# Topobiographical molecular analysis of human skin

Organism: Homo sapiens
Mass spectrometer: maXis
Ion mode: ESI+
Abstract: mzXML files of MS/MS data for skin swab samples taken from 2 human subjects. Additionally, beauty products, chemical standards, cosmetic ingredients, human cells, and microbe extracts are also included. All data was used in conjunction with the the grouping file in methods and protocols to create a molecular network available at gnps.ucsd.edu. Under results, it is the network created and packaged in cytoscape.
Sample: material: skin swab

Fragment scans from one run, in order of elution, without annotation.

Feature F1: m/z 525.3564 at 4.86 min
mz,intensity
91.0576,18
99.0269,17
105.0692,20
119.0836,18
129.0676,22
130.0748,16
131.0855,27
143.0824,16
145.0616,16
159.0473,17
162.0199,17
187.1481,17
192.1125,13
211.1492,18
215.1840,17
233.1544,15
261.1171,13
269.2273,15
311.2350,19
317.2019,14
329.2489,34
330.2508,13
373.2203,16
415.2241,20
493.3115,21
507.2862,100
508.2743,35
509.2755,24

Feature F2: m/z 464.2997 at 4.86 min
mz,intensity
103.0547,7
105.0681,14
111.0816,6
119.0833,22
129.0653,6
135.1236,9
147.1168,100
148.1210,17
155.1029,9
165.0836,7
173.1053,7
194.1266,6
194.1654,7
197.0992,7
207.1388,8
216.1505,6
225.1427,9
227.1322,7
267.0382,8
296.0998,8
310.1210,7
327.1830,15
387.2008,40
388.2097,19
401.2191,8
428.2871,7
445.2725,7
455.1989,7

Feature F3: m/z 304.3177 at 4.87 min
mz,intensity
107.0857,6
109.1019,13
113.0579,11
123.0862,7
145.1222,8
151.1118,7
153.0227,6
173.1525,10
191.1080,11
193.0534,6
207.1012,7
219.0952,7
238.2518,6
249.1008,7
249.2263,8
250.2522,10
256.2628,28
260.2687,6
261.0583,7
261.1180,6
268.2650,27
269.2626,12
277.2181,6
283.0180,6
285.1425,6
286.2718,100
287.2772,21
302.2830,7

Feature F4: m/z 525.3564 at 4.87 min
mz,intensity
117.0701,49
126.9743,33
133.0649,31
141.0387,30
141.1290,33
142.0748,30
162.0249,47
165.1270,49
177.0963,30
187.1516,49
197.1362,34
216.1534,30
233.1554,34
319.1809,41
321.1233,36
329.2489,62
330.2488,44
422.2732,55
423.2881,37
432.2523,31
472.2553,31
490.2699,35
491.2971,38
507.2812,100
508.2791,50
509.2802,70
523.2792,45
523.3185,49

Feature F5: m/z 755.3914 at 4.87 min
mz,intensity
105.0329,33
107.0486,47
107.0866,54
129.0692,39
130.0735,33
131.0852,60
135.0798,75
159.0774,44
166.0729,35
167.0866,63
168.0924,33
195.1152,100
215.1083,44
217.1191,38
254.1637,38
261.1162,49
277.1548,35
411.2329,33
417.1891,33
438.2096,35
455.2040,35
482.2231,34
515.2189,46
581.1189,34
620.5639,34
635.2606,41
695.2860,39
728.7581,37

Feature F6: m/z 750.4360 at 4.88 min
mz,intensity
91.0519,28
99.0427,29
117.0692,43
131.0856,43
155.0849,40
193.0966,32
195.1232,38
207.1326,33
211.1146,35
253.1594,61
254.1594,35
255.1144,28
271.1661,42
313.1836,73
337.1829,34
373.2014,31
379.2526,31
433.2307,54
435.2543,36
553.2607,73
575.3293,33
580.3619,30
613.2828,100
613.9893,32
614.2922,40
619.5886,31
673.3102,39
748.4081,38

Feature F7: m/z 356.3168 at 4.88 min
mz,intensity
144.1005,4
163.0756,4
195.1735,28
196.1806,3
213.1844,19
214.1881,3
297.2068,100
298.2104,18
299.2097,3

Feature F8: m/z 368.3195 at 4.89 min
mz,intensity
105.0696,14
111.0460,14
111.0816,15
141.1356,14
147.0612,15
155.1129,14
163.0761,15
172.1049,16
183.1075,15
184.0827,15
185.1173,20
187.0129,20
191.1382,16
192.1180,23
207.1784,23
245.1036,18
261.1836,15
277.2049,18
315.2363,15
318.0843,16
321.1482,15
335.1830,15
347.7435,16
348.1996,15
365.1380,18
366.1377,100
366.1894,27
366.2575,19

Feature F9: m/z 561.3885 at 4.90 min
mz,intensity
97.1024,14
107.0875,13
125.0983,21
157.0863,18
213.1098,30
227.1268,48
231.1253,21
245.1398,30
246.1393,12
299.1800,12
355.2102,60
356.2159,16
369.2265,19
373.2212,64
374.2296,14
387.2378,60
397.2250,18
401.2182,48
402.2142,27
415.2346,29
416.2383,16
441.2523,12
525.3038,44
526.3051,29
543.3151,100
544.3159,36
545.3193,14
559.3229,21

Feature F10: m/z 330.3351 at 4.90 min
mz,intensity
99.0803,8
105.0318,17
105.0721,16
106.0378,9
113.0220,7
125.1283,7
128.0587,8
135.1121,7
149.0592,100
150.0648,7
152.9513,7
163.1124,12
189.1342,10
197.1271,8
205.9497,7
216.1885,7
219.1364,7
223.0682,9
224.1802,8
227.1699,8
233.2239,9
265.1054,8
277.2181,11
279.2311,14
293.2078,8
294.2811,17
295.2281,12
310.2008,8

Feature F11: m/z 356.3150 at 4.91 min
mz,intensity
121.0675,5
121.1003,4
128.0655,4
135.1214,4
137.0696,4
144.1010,4
163.0757,19
167.1052,4
169.0797,5
195.1754,12
196.1754,6
203.1233,4
213.1866,19
214.1878,7
219.1835,4
231.1214,4
243.0907,6
249.1541,4
263.1570,4
267.0902,5
287.9290,4
288.1686,4
295.1802,4
297.2066,100
298.2064,21
299.2117,7
307.1974,4
325.1224,5

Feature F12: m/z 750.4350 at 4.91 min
mz,intensity
95.0464,21
107.0536,24
117.0706,25
129.0701,23
154.0771,22
165.0670,23
167.0882,31
192.0932,22
195.1133,30
253.1597,64
373.1902,31
433.2266,40
451.2220,24
455.2095,22
493.2387,31
495.1886,33
495.2682,24
539.3152,22
553.2595,47
554.2635,40
555.3502,25
558.8393,23
613.2850,100
614.2803,44
615.2919,28
673.3040,28
674.3287,42
748.4037,25

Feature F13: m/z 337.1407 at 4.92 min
mz,intensity
105.0288,14
115.0559,18
149.1274,18
151.0688,17
151.1054,17
163.0716,15
163.1123,20
171.0034,18
175.1175,16
184.1615,14
209.1059,16
213.0487,15
221.1482,17
239.9761,15
243.1372,14
254.0928,19
255.0921,17
267.0447,16
281.0180,17
286.2414,14
287.1873,15
292.2057,16
301.1718,13
304.1594,16
321.1656,15
321.2586,20
335.1751,30
335.2212,100

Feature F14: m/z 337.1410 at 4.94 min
mz,intensity
99.0407,17
105.0331,19
105.0694,21
115.0730,20
137.0952,19
139.0365,22
150.9808,22
153.0900,25
163.1072,24
168.1374,18
179.1048,20
183.1155,19
185.1308,24
193.9826,18
209.1548,38
211.1348,18
217.1630,21
220.1146,21
235.0370,19
248.1947,19
253.1018,21
266.2136,21
272.1371,21
273.1975,29
298.1801,19
319.2093,31
329.1823,20
335.2151,100

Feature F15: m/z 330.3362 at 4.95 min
mz,intensity
93.0643,4
105.0324,24
107.0828,4
111.1151,4
113.0981,4
139.0412,5
149.0582,100
150.0632,12
150.9881,9
155.1073,7
171.0684,4
179.1357,4
190.8305,5
211.2034,4
217.1207,5
235.1345,4
252.2043,6
264.2680,20
265.2724,5
275.2034,6
276.2686,5
277.2462,5
292.2658,7
293.2137,4
294.2789,85
295.2812,19
312.2943,6
313.2916,8

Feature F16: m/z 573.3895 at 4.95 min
mz,intensity
91.0528,10
123.0421,9
123.0768,15
131.0850,10
159.0824,12
171.0983,13
192.1510,10
215.0207,10
218.1456,10
221.1241,10
227.1622,15
257.1443,12
261.1076,50
262.1128,12
337.1034,100
338.1110,15
365.1373,18
365.2008,10
369.2263,31
371.2286,9
385.2179,18
413.2123,27
414.2126,14
474.2664,12
536.3688,11
555.3196,22
556.3118,12
557.3212,21

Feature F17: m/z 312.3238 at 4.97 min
mz,intensity
95.0843,13
105.0349,23
109.0998,7
121.1025,8
125.0927,12
127.0595,8
143.0861,10
149.0591,100
153.0669,9
161.1377,9
167.1284,10
182.1230,9
182.9756,7
189.1041,8
196.1318,8
210.1710,7
217.0838,8
227.0170,7
231.1758,7
272.2027,8
275.1945,14
279.2326,8
290.1633,13
291.1497,8
296.2606,8
303.1235,7
310.0930,7
310.2773,8

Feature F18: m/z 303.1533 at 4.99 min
mz,intensity
111.0459,36
122.0363,35
147.1192,35
149.0603,38
150.0611,35
156.0899,35
157.0228,35
157.1025,29
163.0716,29
173.1340,38
176.1107,33
186.1140,36
197.0125,35
205.0461,32
214.8691,29
235.1039,29
239.0590,36
241.2219,32
242.2203,30
243.0596,53
245.0561,36
249.0504,35
258.1431,33
267.1518,33
270.2380,36
287.1826,50
291.1054,38
301.1374,100

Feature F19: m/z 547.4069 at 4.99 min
mz,intensity
125.0919,13
131.0798,8
171.1034,16
227.1274,16
233.0795,10
233.1550,9
245.1363,24
261.1090,8
337.1048,20
338.1032,10
341.2302,15
351.2477,11
359.2386,43
360.2462,11
369.2271,29
370.2325,10
387.1754,9
387.2367,100
388.2428,19
493.3098,11
509.3386,12
511.3241,34
512.3336,9
529.3406,41
530.3423,12
531.3405,13
545.2556,20
545.3497,16

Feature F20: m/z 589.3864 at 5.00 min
mz,intensity
97.0993,5
111.0819,9
121.0652,5
125.0952,9
153.0877,9
213.1128,31
227.1276,42
228.1320,14
245.1384,6
383.2073,41
384.2055,8
385.2109,5
397.2229,19
398.2253,8
401.2164,100
402.2198,20
403.2230,6
415.2315,51
416.2353,9
417.2339,5
535.2895,10
536.2964,5
551.3249,5
553.3016,37
554.3026,21
571.3110,46
572.3102,15
573.3082,5

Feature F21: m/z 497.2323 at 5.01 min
mz,intensity
121.0980,29
125.0963,30
135.0889,38
149.0972,29
154.0967,34
176.1159,34
187.1487,34
201.1163,40
209.0770,30
228.0696,30
229.1187,30
233.0810,48
256.1377,30
261.1071,100
262.1086,57
271.1703,30
273.1645,34
275.2023,34
314.1391,31
327.2299,43
379.6805,30
399.2063,32
408.2204,39
409.2392,30
445.2968,36
459.1861,31
463.3561,39
495.2896,35

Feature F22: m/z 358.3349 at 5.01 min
mz,intensity
105.0326,66
124.9904,9
125.9725,7
139.0810,8
157.0626,7
157.1099,7
163.0739,100
164.0780,9
167.1080,11
179.0701,7
185.0711,8
197.1920,12
209.1560,7
213.1269,8
213.1791,8
224.1562,10
265.0955,7
296.1974,7
299.2190,24
300.2207,7
301.1224,9
304.2354,7
305.2211,8
323.2196,8
336.1261,10
340.2831,27
355.1715,8
356.2788,8

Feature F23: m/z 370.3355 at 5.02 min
mz,intensity
97.0602,4
102.0931,4
119.0871,4
122.0692,4
123.1192,4
125.1082,4
135.1167,4
141.1237,4
144.0996,4
186.0814,4
195.1445,4
207.1813,5
209.1878,10
227.1275,4
279.1313,4
300.1503,4
309.2065,11
310.2042,4
310.8601,4
311.2213,56
312.2257,7
313.2188,5
314.0511,4
320.2294,4
335.2155,4
351.2136,5
353.2670,5
368.2771,100

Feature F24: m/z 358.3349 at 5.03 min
mz,intensity
105.0332,19
121.0280,5
125.0938,6
153.0963,6
163.0488,6
163.0743,100
164.0793,10
179.0726,5
188.0611,7
189.0165,6
197.1919,6
212.0659,6
251.1381,5
260.1531,7
266.2459,5
279.1346,6
280.9778,6
285.1960,6
299.2186,16
305.2073,6
318.1763,8
322.1964,5
322.2738,8
340.2867,8
341.2869,9
349.2130,7
349.7110,6
356.2818,7

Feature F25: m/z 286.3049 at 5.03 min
mz,intensity
97.0622,3
97.0994,3
99.0051,2
107.0843,6
117.0864,2
121.0999,3
125.0971,3
127.0818,3
149.1419,4
157.1050,3
163.0107,3
173.1000,2
184.1581,2
194.1071,3
197.1996,2
215.1956,3
235.2167,2
238.2521,14
239.2525,3
243.2270,3
250.2552,6
251.1995,5
253.2314,2
254.0832,2
268.1666,3
268.2628,100
269.2637,22
270.2707,4

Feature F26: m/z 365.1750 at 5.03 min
mz,intensity
105.0695,49
118.0933,53
136.0867,44
137.0579,44
160.1197,58
160.9863,53
163.1097,49
165.1269,44
166.0121,56
189.1631,47
205.0598,47
227.1158,53
232.2955,47
235.1344,51
243.0317,49
269.2128,44
276.1299,58
306.1180,56
309.2065,76
313.1357,49
313.1738,51
327.1616,47
329.2341,100
345.1307,49
349.1238,53
357.7090,47
362.1410,56
363.2134,73

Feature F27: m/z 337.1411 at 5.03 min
mz,intensity
94.0171,39
107.0906,34
109.0250,48
121.0280,36
138.0699,38
151.0956,36
155.1400,43
161.0923,38
166.0633,38
168.0265,41
175.0727,46
189.1259,34
207.1783,38
223.0948,38
253.1270,34
254.0800,39
258.0696,41
258.1559,38
276.1894,34
289.2596,39
293.9107,41
317.1664,41
317.2124,36
322.2249,36
335.2148,100

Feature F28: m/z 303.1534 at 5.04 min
mz,intensity
105.0389,66
129.0685,72
133.0974,76
144.0556,76
147.1141,79
164.0734,72
169.0822,90
189.1231,66
194.1542,76
203.0495,76
216.0937,100
220.1026,79
229.0735,66
231.1303,83
246.0910,72
248.1600,97
249.1884,79
250.1937,76
257.1187,72
261.1095,66
267.1923,69
269.1866,76
287.1568,76
289.2596,69
301.1362,79

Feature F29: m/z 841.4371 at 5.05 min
mz,intensity
117.0718,30
129.0701,42
143.0847,46
169.1031,42
173.1035,28
179.0895,34
181.1038,42
196.1221,31
199.1146,34
206.1121,38
211.1129,34
220.1211,30
235.1491,47
273.1743,26
278.1820,29
279.1751,100
280.1727,32
421.1977,42
422.2024,52
423.1697,30
457.6791,26
481.2209,56
482.2359,38
541.2357,33
601.2527,61
661.2839,44
781.3201,34
838.3790,27

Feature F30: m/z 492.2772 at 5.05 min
mz,intensity
105.0328,26
106.0372,6
117.0896,27
118.0927,8
119.0848,5
123.0458,5
133.0699,5
133.0992,5
149.0214,10
149.0587,100
150.0622,5
184.0744,7
185.0819,5
193.0849,24
194.0901,7
207.0650,6
209.0733,5
211.0928,6
215.1751,5
249.0817,5
265.1026,8
309.1797,7
341.1050,35
342.1053,5
396.4502,5
399.1416,7
475.2038,6
489.2830,8
